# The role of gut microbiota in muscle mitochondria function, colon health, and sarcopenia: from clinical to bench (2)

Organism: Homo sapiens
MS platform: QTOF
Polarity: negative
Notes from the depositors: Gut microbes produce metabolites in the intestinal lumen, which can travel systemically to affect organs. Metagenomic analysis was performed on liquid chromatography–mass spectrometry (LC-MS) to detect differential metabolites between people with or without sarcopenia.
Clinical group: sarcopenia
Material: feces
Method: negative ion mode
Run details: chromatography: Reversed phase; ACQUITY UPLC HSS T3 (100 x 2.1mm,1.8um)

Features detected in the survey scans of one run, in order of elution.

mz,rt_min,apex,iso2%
239.094,3.40,3.8e2,-
585.323,3.41,8.7e2,-
372.213,3.41,7.0e2,-
461.993,3.41,6.0e2,-
319.129,3.41,4.2e2,-
427.162,3.41,3.3e2,-
239.059,3.42,6.7e2,-
698.335,3.42,5.0e2,-
471.132,3.42,4.7e2,-
131.071,3.42,3.9e2,-
300.192,3.43,4.9e2,-
807.209,3.43,4.4e2,-
256.822,3.43,3.2e2,-
229.108,3.43,2.5e2,-
367.095,3.44,5.5e2,-
425.102,3.44,5.3e2,-
217.851,3.44,4.1e2,-
287.094,3.44,3.8e2,-
173.081,3.44,3.4e2,-
394.113,3.45,1.3e3,-
345.097,3.45,8.8e2,-
429.085,3.45,4.7e2,-
376.102,3.45,3.9e2,-
217.107,3.45,3.1e2,-
230.140,3.45,8.2e2,-
182.082,3.45,4.2e2,-
983.991,3.45,3.0e2,-
209.086,3.46,7.5e2,-
627.173,3.47,4.4e2,-
281.247,3.47,3.8e2,-
261.133,3.47,2.7e2,-
333.134,3.48,9.2e2,-
206.082,3.48,4.9e2,-
269.100,3.48,3.4e2,-
119.037,3.48,3.3e2,-
233.085,3.48,3.1e2,-
257.138,3.48,3.1e2,-
171.102,3.49,6.9e2,-
336.006,3.49,2.6e2,-
201.113,3.50,9.0e2,-
165.104,3.50,6.5e2,-
233.061,3.50,3.0e2,-
172.099,3.50,3.8e2,-
256.821,3.51,2.8e2,-
127.076,3.52,5.7e2,-
193.816,3.52,3.4e2,-
166.866,3.52,3.3e2,-
243.124,3.53,1.4e3,-
144.045,3.53,7.3e2,-
250.108,3.53,5.5e2,-
522.087,3.54,1.7e3,-
235.101,3.54,1.7e3,-
171.066,3.54,4.8e2,-
166.023,3.54,4.1e2,-
584.960,3.54,4.0e2,-
205.109,3.54,3.1e2,-
309.099,3.54,2.7e2,-
145.061,3.54,2.7e2,-
215.093,3.55,9.7e2,-
165.056,3.55,8.0e2,-
285.100,3.55,6.0e2,-
358.198,3.55,4.8e2,-
484.140,3.55,3.3e2,-
175.098,3.56,1.1e3,-
415.186,3.57,6.3e2,-
323.902,3.57,4.8e2,-
198.907,3.57,3.2e2,-
115.077,3.58,1.7e3,-
285.928,3.58,1.0e3,-
315.132,3.59,6.4e2,-
321.905,3.59,5.2e2,-
348.165,3.59,2.8e2,-
287.925,3.59,6.8e2,-
239.093,3.59,5.0e2,-
135.046,3.59,4.1e2,-
448.009,3.59,3.4e2,-
489.212,3.60,1.3e3,-
376.069,3.61,7.0e2,-
305.106,3.61,4.2e2,-
254.104,3.61,4.0e2,-
365.079,3.61,3.5e2,-
514.323,3.62,5.7e2,-
197.155,3.62,3.7e2,-
259.120,3.62,2.9e2,-
215.129,3.62,2.7e2,-
119.053,3.63,1.5e3,-
121.029,3.63,1.2e3,-
361.140,3.63,8.5e2,-
329.102,3.63,5.5e2,-
392.098,3.63,5.1e2,-
389.123,3.63,4.8e2,-
271.948,3.63,4.6e2,-
485.100,3.64,6.9e2,-
317.143,3.64,3.7e2,-
203.886,3.64,3.4e2,-
247.118,3.64,1.4e3,-
217.108,3.64,7.6e2,-
457.105,3.64,5.9e2,-
458.081,3.64,3.6e2,-
345.100,3.64,3.1e2,-
137.061,3.65,3.4e2,-
955.968,3.65,3.0e2,-
243.124,3.66,9.4e2,-
269.952,3.66,6.2e2,-
289.111,3.66,4.9e2,-
171.102,3.66,4.1e2,-
89.007,3.66,3.1e2,-
145.862,3.66,3.0e2,-
357.122,3.67,1.6e3,-
259.144,3.67,1.2e3,-
384.140,3.67,1.0e3,-
330.134,3.67,8.1e2,-
136.077,3.67,6.5e2,-
393.129,3.67,5.3e2,-
419.113,3.67,5.0e2,-
359.120,3.67,4.8e2,-
303.136,3.67,4.0e2,-
983.989,3.67,3.0e2,-
277.155,3.68,6.6e2,-
491.227,3.68,5.5e2,-
141.017,3.68,5.1e2,-
175.040,3.69,1.3e3,-
219.030,3.69,1.2e3,-
915.275,3.69,8.9e2,-
205.108,3.69,6.4e2,-
394.114,3.69,8.3e2,-
323.901,3.69,3.5e2,-
171.066,3.69,3.0e2,-
227.129,3.70,1.2e3,-
181.087,3.70,4.7e2,-
384.934,3.70,3.8e2,-
269.914,3.70,2.6e2,-
333.134,3.71,3.9e2,-
99.082,3.73,6.1e2,-
268.166,3.74,1.4e3,-
539.117,3.74,4.3e2,-
201.025,3.74,3.0e2,-
97.961,3.74,2.5e2,-
253.108,3.74,8.0e2,-
447.107,3.74,4.5e2,-
468.245,3.75,1.6e3,-
183.102,3.75,5.5e2,-
408.187,3.75,5.5e2,-
504.221,3.75,3.9e2,-
111.082,3.76,9.6e2,-
261.133,3.76,8.3e2,-
485.100,3.76,6.2e2,-
458.082,3.76,4.3e2,-
983.988,3.76,2.3e2,-
297.946,3.77,6.2e2,-
120.046,3.77,4.8e2,-
195.063,3.77,4.1e2,-
313.071,3.77,3.1e2,-
164.035,3.78,6.2e2,-
295.121,3.79,1.0e3,-
133.032,3.79,5.8e2,-
497.180,3.79,5.8e2,-
256.822,3.79,3.8e2,-
181.839,3.79,2.5e2,-
347.116,3.79,5.2e2,-
166.865,3.80,3.9e2,-
145.862,3.80,3.6e2,-
635.286,3.80,3.0e2,-
329.102,3.81,5.3e2,-
219.124,3.81,3.9e2,-
259.118,3.81,3.0e2,-
220.846,3.82,5.0e2,-
259.098,3.82,4.6e2,-
243.897,3.82,4.5e2,-
195.933,3.83,5.2e2,-
303.135,3.83,3.1e2,-
258.819,3.83,2.7e2,-
275.150,3.84,5.0e2,-
345.099,3.84,3.3e2,-
181.839,3.84,3.1e2,-
283.155,3.85,8.3e2,-
537.102,3.85,5.0e2,-
184.882,3.85,2.8e2,-
491.097,3.86,5.6e2,-
361.222,3.86,4.9e2,-
331.120,3.87,1.3e3,-
194.928,3.87,8.6e2,-
209.081,3.87,5.4e2,-
526.282,3.87,5.0e2,-
301.165,3.87,4.7e2,-
197.903,3.87,4.2e2,-
281.248,3.87,4.1e2,-
263.078,3.87,2.8e2,-
231.123,3.88,5.0e2,-
493.112,3.88,3.5e2,-
203.886,3.88,3.4e2,-
289.164,3.88,2.8e2,-
333.134,3.89,1.5e3,-
396.129,3.89,1.5e3,-
369.109,3.89,7.6e2,-
289.111,3.89,6.9e2,-
367.094,3.89,2.9e2,-
394.114,3.89,8.4e2,-
119.948,3.89,2.7e2,-
201.025,3.89,2.5e2,-
